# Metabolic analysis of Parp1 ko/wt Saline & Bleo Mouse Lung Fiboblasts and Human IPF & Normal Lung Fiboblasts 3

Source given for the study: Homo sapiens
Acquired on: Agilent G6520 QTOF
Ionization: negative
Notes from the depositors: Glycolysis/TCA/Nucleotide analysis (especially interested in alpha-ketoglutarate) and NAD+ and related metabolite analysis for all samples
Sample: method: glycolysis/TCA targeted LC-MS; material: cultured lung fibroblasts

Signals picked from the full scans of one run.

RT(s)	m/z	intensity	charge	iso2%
11	177.039	9.0e2	-	-
19	284.267	1.6e3	-	-
19	265.147	6.9e2	-	-
20	724.993	7.0e2	-	-
22	152.934	1.1e3	-	-
23	417.073	7.1e2	-	-
25	305.021	7.5e2	-	-
29	999.011	9.0e2	-	-
31	177.043	8.2e2	-	-
32	345.087	8.8e2	-	-
32	725.497	7.3e2	-	-
34	121.032	1.3e3	-	-
34	235.179	8.9e2	-	-
35	274.049	1.1e3	-	-
35	305.248	7.7e2	-	-
35	299.000	7.0e2	-	-
36	171.100	1.0e3	-	-
36	271.084	7.8e2	-	-
36	225.077	7.2e2	-	-
40	208.934	1.7e3	-	-
40	724.984	7.8e2	-	-
41	174.992	7.7e2	-	-
41	347.008	7.4e2	-	-
42	305.017	8.5e2	-	-
43	1008.000	1.2e3	-	-
43	757.976	7.9e2	-	-
43	223.023	7.6e2	-	-
44	150.931	8.2e2	-	-
48	152.935	9.5e2	-	-
49	223.018	7.6e2	-	-
49	725.506	7.4e2	1	-
49	709.940	6.9e2	-	-
51	232.922	7.4e2	-	-
52	417.071	9.1e2	-	-
53	281.245	1.5e3	-	-
53	250.039	8.1e2	-	-
54	176.988	1.1e3	-	-
54	177.039	9.9e2	-	-
54	209.068	9.6e2	-	-
55	1042.040	2.5e3	-	-
55	796.023	1.4e3	-	-
55	1046.006	1.1e3	-	-
55	357.928	9.7e2	-	-
55	262.061	9.1e2	-	-
55	345.088	8.8e2	-	-
55	999.008	8.6e2	-	-
55	593.975	8.5e2	-	-
55	242.176	8.5e2	-	-
55	347.007	8.5e2	-	-
55	183.007	7.2e2	-	-
55	969.005	7.0e2	-	-
60	174.991	9.5e2	-	-
61	435.086	7.5e2	-	-
67	248.042	1.8e3	-	-
67	994.028	7.0e2	-	-
70	269.246	8.6e2	-	-
73	121.033	1.1e3	-	-
77	150.935	8.8e2	-	-
78	116.970	1.6e3	-	-
79	235.177	8.9e2	-	-
79	92.928	8.5e2	-	-
79	130.086	8.2e2	-	-
80	151.052	9.3e2	-	-
81	274.051	1.3e3	-	-
81	724.485	9.3e2	-	-
81	174.988	8.2e2	-	-
81	223.021	8.0e2	-	-
82	157.122	2.8e3	-	-
85	129.090	1.1e3	-	-
88	199.169	8.1e2	-	-
89	796.015	7.0e2	-	-
91	279.232	7.5e2	-	-
92	679.511	9.6e2	-	-
92	253.218	9.3e2	-	-
93	171.103	9.7e2	-	-
93	703.543	9.5e2	-	-
94	241.216	1.9e3	-	-
94	209.069	7.7e2	-	-
95	193.054	2.4e3	-	-
95	680.550	8.2e2	-	-
96	707.085	8.0e2	-	-
96	417.088	7.9e2	-	-
97	655.119	2.4e3	1	62
97	432.033	1.6e3	-	-
97	505.049	1.6e3	-	-
97	874.178	1.5e3	-	-
97	177.038	9.6e2	-	-
97	376.039	9.2e2	-	-
97	506.051	9.1e2	-	-
97	416.985	7.4e2	-	-
98	445.082	2.5e3	-	-
98	581.102	2.4e3	1	42
98	729.139	2.3e3	1	55
98	728.996	1.6e3	-	-
98	570.463	1.5e3	-	-
98	803.158	1.5e3	1	59
98	147.030	1.1e3	-	-
98	571.464	1.0e3	-	-
98	682.582	9.7e2	-	-
98	496.098	9.7e2	-	-
98	416.093	8.8e2	-	-
98	586.496	8.7e2	-	-
98	577.106	8.4e2	-	-
98	596.522	8.1e2	-	-
98	877.178	7.5e2	1	-
98	555.062	7.1e2	-	-
99	725.143	3.0e3	1	-
99	301.033	2.5e3	-	-
99	415.090	1.8e3	-	-
99	521.082	1.6e3	-	-
99	360.060	1.5e3	-	-
99	461.289	1.5e3	-	-
99	495.095	1.4e3	-	-
99	435.071	1.2e3	-	-
99	152.008	1.0e3	-	-
99	361.049	9.7e2	-	-
99	349.057	9.7e2	-	-
99	870.582	8.7e2	-	-
99	586.488	7.6e2	-	-
99	475.057	6.9e2	-	-
100	415.304	2.5e3	-	-
100	413.282	1.3e3	-	-
100	167.155	8.9e2	-	-
100	150.933	8.3e2	-	-
100	463.303	7.9e2	-	-
100	509.078	7.5e2	-	-
100	205.156	7.1e2	-	-
100	271.088	7.1e2	-	-
100	305.247	6.9e2	-	-
101	867.579	2.0e3	-	-
101	438.290	1.2e3	-	-
101	209.066	8.4e2	-	-
101	303.229	8.3e2	-	-
101	757.980	8.3e2	-	-
101	357.930	8.1e2	-	-
101	892.604	7.7e2	1	-
101	279.230	7.5e2	-	-
101	426.065	7.2e2	-	-
101	999.014	7.2e2	-	-
102	249.033	1.2e3	-	-
104	271.084	1.0e3	-	-
105	171.100	9.8e2	-	-
106	261.054	1.1e3	-	-
108	561.325	1.0e3	-	-
109	584.363	2.8e3	1	-
109	528.287	1.6e3	1	-
109	590.310	8.4e2	-	-
110	508.338	1.7e3	-	-
110	409.232	1.2e3	-	-
110	604.328	1.2e3	-	-
110	568.361	9.7e2	-	-
110	553.329	8.0e2	-	-
111	560.329	2.6e3	-	-
111	554.552	7.5e2	-	-
112	480.308	3.0e3	1	-
112	449.062	1.7e3	-	-
112	540.346	1.1e3	-	-
112	582.101	1.1e3	-	-
112	802.561	1.0e3	-	-
112	526.312	1.0e3	-	-
112	626.342	1.0e3	-	-
112	376.039	8.1e2	-	-
113	602.343	2.7e3	1	-
113	552.329	2.7e3	-	-
113	729.139	1.9e3	-	-
113	475.058	9.8e2	-	-
113	508.073	9.0e2	-	-
113	801.159	7.1e2	-	-
114	655.120	1.9e3	-	-
114	505.050	1.8e3	-	-
114	803.160	1.2e3	-	-
114	803.560	1.1e3	-	-
115	193.062	1.4e3	-	-
115	521.079	9.6e2	-	-
115	417.088	8.1e2	-	-
115	754.523	7.9e2	-	-
116	301.033	2.7e3	-	-
116	881.024	2.1e3	-	-
116	1062.016	1.9e3	-	-
116	426.069	9.1e2	-	-
116	731.139	9.0e2	1	-
116	269.041	8.8e2	-	-
117	491.001	9.1e2	-	-
118	445.083	2.4e3	-	-
118	433.063	2.0e3	1	-
118	890.585	1.8e3	1	-
118	401.040	1.3e3	-	-
118	805.156	1.0e3	-	-
118	506.047	9.8e2	-	-
118	812.545	9.5e2	-	-
119	1163.260	3.0e3	1	-
119	850.595	2.9e3	1	102
119	415.091	2.0e3	-	-
119	318.075	1.7e3	-	-
119	878.617	9.6e2	-	-
119	800.560	9.5e2	-	-
119	804.160	9.5e2	-	-
119	385.094	8.7e2	-	-
119	970.606	8.6e2	1	100
119	888.573	8.6e2	-	-
